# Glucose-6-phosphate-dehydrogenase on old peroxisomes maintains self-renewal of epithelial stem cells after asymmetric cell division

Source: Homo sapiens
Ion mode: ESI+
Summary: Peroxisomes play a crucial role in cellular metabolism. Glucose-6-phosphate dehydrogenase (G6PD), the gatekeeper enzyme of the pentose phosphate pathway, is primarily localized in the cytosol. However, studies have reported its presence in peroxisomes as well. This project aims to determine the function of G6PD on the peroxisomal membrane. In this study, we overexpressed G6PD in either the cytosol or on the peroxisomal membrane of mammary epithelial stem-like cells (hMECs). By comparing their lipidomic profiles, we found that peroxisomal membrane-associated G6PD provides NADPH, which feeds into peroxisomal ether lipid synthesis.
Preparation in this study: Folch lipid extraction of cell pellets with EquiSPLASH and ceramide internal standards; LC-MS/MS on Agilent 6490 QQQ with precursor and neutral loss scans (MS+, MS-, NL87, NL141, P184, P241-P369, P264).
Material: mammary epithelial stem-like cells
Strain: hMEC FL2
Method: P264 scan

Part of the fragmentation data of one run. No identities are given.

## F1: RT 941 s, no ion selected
strong (>30%): 620.7000 645.9000 646.8000 705.7000 784.5000 785.0000 810.3000 810.9000 811.8000
medium (5-30%): 674.3000 783.9000 786.2000 786.9000 814.6000

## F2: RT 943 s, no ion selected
strong (>30%): 621.0000 646.9000 705.7000 784.5000 785.1000 810.9000 812.0000
medium (5-30%): 594.6000 645.9000 683.2000 691.1000 707.2000 788.4000 814.6000

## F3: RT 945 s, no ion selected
strong (>30%): 646.9000 706.8000 784.5000 785.1000 810.8000 812.0000
medium (5-30%): 556.8000 594.7000 675.0000 682.7000 745.4000 786.3000 813.8000 845.1000

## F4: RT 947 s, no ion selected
strong (>30%): 706.8000 784.3000 785.1000 810.6000 811.0000 811.8000
medium (5-30%): 594.2000 646.3000 646.9000 654.0000 708.2000 785.6000 792.4000 814.7000

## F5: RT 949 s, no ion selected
strong (>30%): 646.3000 811.0000
medium (5-30%): 553.0000 648.3000 654.5000 705.9000 706.7000 767.1000 784.3000 785.6000 786.2000 786.7000 810.3000 811.8000

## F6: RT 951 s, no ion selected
strong (>30%): 646.9000 648.3000 691.9000 706.1000 785.3000 788.1000 810.3000 810.9000 812.2000 812.9000 847.6000
medium (5-30%): 620.7000 669.3000 673.7000

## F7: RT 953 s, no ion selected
strong (>30%): 594.5000 621.0000 634.6000 646.9000 647.6000 705.2000 785.0000 810.7000
medium (5-30%): 516.4000 741.9000 811.9000 834.2000 886.5000 916.3000

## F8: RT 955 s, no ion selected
strong (>30%): 489.9000 555.5000 594.5000 609.9000 621.0000 635.8000 647.6000 648.3000 679.9000 705.2000 785.0000 787.3000 810.7000 868.5000

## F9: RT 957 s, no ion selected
strong (>30%): 538.2000 594.7000 680.0000 770.1000 771.6000 785.0000 785.6000 810.5000 811.3000 836.5000 844.2000
medium (5-30%): 548.9000 787.5000 918.0000

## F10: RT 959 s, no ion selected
strong (>30%): 467.6000 538.9000 597.8000 626.7000 653.9000 679.6000 773.8000 784.3000 784.8000 810.5000 811.3000 812.5000 844.3000 929.1000

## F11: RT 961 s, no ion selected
strong (>30%): 621.7000 652.2000 665.9000 680.2000 733.1000 784.8000 802.2000 810.2000 810.9000 811.3000 836.8000
medium (5-30%): 520.6000 648.1000 684.0000

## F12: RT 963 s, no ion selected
strong (>30%): 458.1000 634.2000 646.3000 674.8000 697.4000 706.8000 784.5000 809.9000 810.9000 811.9000 825.3000 826.1000 844.1000 870.4000
